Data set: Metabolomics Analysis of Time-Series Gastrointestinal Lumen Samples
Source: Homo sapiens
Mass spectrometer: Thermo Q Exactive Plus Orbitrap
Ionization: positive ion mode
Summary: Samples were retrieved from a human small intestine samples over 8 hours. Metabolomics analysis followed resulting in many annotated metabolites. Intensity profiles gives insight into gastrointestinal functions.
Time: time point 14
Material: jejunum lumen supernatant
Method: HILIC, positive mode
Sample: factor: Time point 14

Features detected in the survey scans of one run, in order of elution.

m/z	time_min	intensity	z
144.9823	0.06	1.2e6	-
101.0792	0.08	6.5e5	-
144.9824	0.09	1.3e6	-
88.1122	0.09	9.1e5	-
111.0918	0.10	5.8e5	-
60.0447	0.10	8.2e5	-
135.1017	0.10	6.9e5	-
214.1497	0.11	4.7e5	-
77.0386	0.11	1.7e6	-
111.0918	0.13	6.8e5	-
114.0915	0.13	4.4e5	-
196.1660	0.14	3.6e5	-
124.0870	0.17	2.4e5	-
102.1279	0.17	1.4e6	-
60.0447	0.17	8.9e5	-
135.1017	0.17	7.6e5	-
88.1122	0.18	8.2e5	-
135.1017	0.19	7.0e5	-
214.1504	0.19	4.2e5	-
60.0447	0.20	9.0e5	-
61.0399	0.21	5.5e5	-
102.1279	0.21	1.4e6	-
60.0447	0.21	8.1e5	-
111.0918	0.21	5.2e5	-
214.0355	0.21	3.8e5	-
60.0447	0.24	9.5e5	-
61.0399	0.24	5.5e5	-
214.0299	0.24	4.8e5	-
60.0447	0.26	9.7e5	1
88.1122	0.27	8.6e5	-
214.1493	0.27	5.4e5	-
77.0386	0.27	1.9e6	1
135.1018	0.27	8.1e5	-
60.0447	0.28	9.2e5	-
214.1441	0.28	4.3e5	-
88.1122	0.28	9.1e5	-
214.1021	0.30	1.1e6	-
61.0399	0.31	5.5e5	-
214.0333	0.32	6.2e5	-
124.0871	0.33	3.0e5	-
144.9824	0.35	1.3e6	-
135.1017	0.36	7.8e5	-
198.1808	0.36	2.7e5	-
101.0792	0.38	6.3e5	-
214.1471	0.38	6.0e5	-
144.9824	0.38	1.2e6	-
88.1122	0.39	8.5e5	-
60.0447	0.39	8.1e5	-
61.0399	0.39	5.5e5	-
135.1018	0.43	8.4e5	-
123.1003	0.43	8.5e5	-
214.0306	0.44	5.4e5	1
88.1122	0.45	8.6e5	-
214.0345	0.46	5.9e5	-
144.9824	0.47	1.2e6	-
88.1122	0.48	8.2e5	-
60.0447	0.48	7.8e5	-
135.1018	0.48	6.9e5	-
77.0386	0.50	1.7e6	1
135.1018	0.50	8.7e5	-
88.1122	0.50	8.4e5	-
214.0311	0.50	6.0e5	-
60.0447	0.50	7.8e5	-
61.0399	0.51	6.2e5	-
214.1449	0.51	4.7e5	-
60.0447	0.52	8.1e5	-
214.0348	0.53	5.9e5	-
123.1003	0.53	8.3e5	-
60.0447	0.54	8.9e5	-
101.0792	0.54	5.9e5	1
135.1018	0.55	7.1e5	-
114.0915	0.55	4.5e5	-
77.0386	0.55	1.7e6	-
214.1470	0.56	6.3e5	-
102.1279	0.56	1.4e6	-
123.1000	0.56	8.7e5	-
60.0447	0.56	8.2e5	-
135.1018	0.56	9.7e5	1
88.1122	0.56	8.8e5	-
74.0965	0.59	2.5e6	-
101.0792	0.60	5.7e5	-
88.1122	0.60	8.3e5	-
101.0792	0.61	5.7e5	-
123.1003	0.63	7.2e5	-
214.0287	0.63	2.4e5	-
214.1490	0.63	6.0e5	-
214.0329	0.65	6.1e5	-
101.0792	0.67	6.6e5	-
101.0792	0.69	6.3e5	-
214.1505	0.69	3.9e5	-
102.1279	0.69	1.3e6	-
123.1002	0.69	7.6e5	-
88.1122	0.70	8.3e5	-
61.0399	0.71	5.5e5	-
114.0916	0.71	4.2e5	1
77.0387	0.73	1.8e6	1
214.1458	0.73	6.3e5	1
102.1279	0.74	1.4e6	-
144.9824	0.74	1.2e6	-
74.0966	0.74	2.2e6	-
88.1122	0.76	8.8e5	-
101.0796	0.76	4.6e5	-
92.0370	0.76	3.3e5	-
60.0447	0.77	8.8e5	-
123.1000	0.77	9.1e5	-
101.0792	0.80	6.2e5	1
60.0447	0.83	9.0e5	1
61.0399	0.83	5.7e5	-
214.1452	0.83	5.5e5	-
214.1091	0.84	3.0e5	-
60.0447	0.84	8.8e5	-
88.1122	0.86	8.4e5	-
214.0320	0.86	6.3e5	-
77.0386	0.87	1.6e6	-
491.2928	0.87	8.3e5	1
536.3507	0.87	3.0e5	1
60.0447	0.87	9.0e5	-
77.0386	0.89	1.6e6	1
74.0966	0.90	2.4e6	-
275.0226	0.90	2.4e5	-
214.0311	0.91	5.7e5	-
60.0447	0.92	8.8e5	1
88.1122	0.92	8.7e5	-
101.0793	0.92	5.8e5	-
214.1476	0.93	6.2e5	1
656.5837	0.93	6.0e5	1
684.6146	0.93	4.9e5	1
832.2415	0.93	2.5e5	1
712.6461	0.93	2.5e5	1
684.2042	0.94	1.1e6	1
758.2232	0.94	5.6e5	1
628.5525	0.94	4.1e5	1
600.5213	0.94	3.0e5	-
647.4602	0.95	1.6e6	1
73.7154	0.95	3.4e5	-
532.4403	0.95	3.1e5	1
78.7217	0.95	2.8e5	-
685.4364	0.95	2.5e5	1
419.3164	0.96	9.3e5	1
371.3163	0.96	5.8e5	-
391.2850	0.96	5.6e5	1
464.3744	0.96	5.6e5	-
518.3694	0.96	4.8e5	-
245.0121	0.96	4.3e5	-
356.2800	0.96	4.3e5	-
152.0710	0.96	4.0e5	-
628.1956	0.96	3.6e5	1
436.3428	0.96	3.6e5	-
546.4010	0.96	2.5e5	-
165.0551	0.96	2.5e5	-
74.0965	0.97	2.3e6	-
61.0399	0.97	4.6e5	-
554.1773	0.97	3.9e5	1
416.3741	0.97	3.3e5	-
371.1019	0.97	3.0e5	1
229.0866	0.98	3.2e5	-
287.2223	0.98	3.2e5	-
756.6360	0.98	2.8e5	1
269.2481	0.98	8.4e5	-
324.2175	0.98	7.1e5	-
214.0355	0.98	4.4e5	-
314.3059	0.98	3.4e5	-
519.3725	0.98	2.4e5	-
279.1597	0.99	1.7e6	1
149.0236	0.99	1.1e6	-
60.0447	0.99	8.1e5	-
241.2166	0.99	5.0e5	-
231.1597	0.99	4.7e5	-
255.2323	0.99	4.5e5	-
286.2745	0.99	3.7e5	-
334.0598	0.99	3.4e5	-
272.2588	0.99	3.0e5	-
74.0966	1.00	2.2e6	-
227.2010	1.00	1.3e6	-
291.2324	1.00	1.2e6	1
308.2590	1.00	5.5e5	-
336.2904	1.00	4.8e5	-
244.2278	1.00	4.4e5	-
293.2480	1.00	3.7e5	-
267.1726	1.01	2.4e6	1
304.1761	1.01	1.9e6	-
292.1761	1.01	1.7e6	-
348.2751	1.01	1.1e6	-
113.0599	1.01	6.6e5	-
320.2075	1.01	5.2e5	-
98.9844	1.01	5.2e5	-
312.2305	1.01	5.0e5	-
215.1280	1.01	4.3e5	-
616.4794	1.01	4.2e5	1
213.1854	1.01	4.0e5	-
290.1968	1.01	3.3e5	-
342.2645	1.01	3.2e5	-
273.2218	1.01	3.1e5	1
199.1695	1.01	2.7e5	-
340.2489	1.01	2.1e6	1
368.2803	1.01	1.1e6	-
265.2169	1.01	9.2e5	-
276.1448	1.01	9.1e5	-
307.2274	1.01	7.4e5	1
352.2853	1.01	6.4e5	-
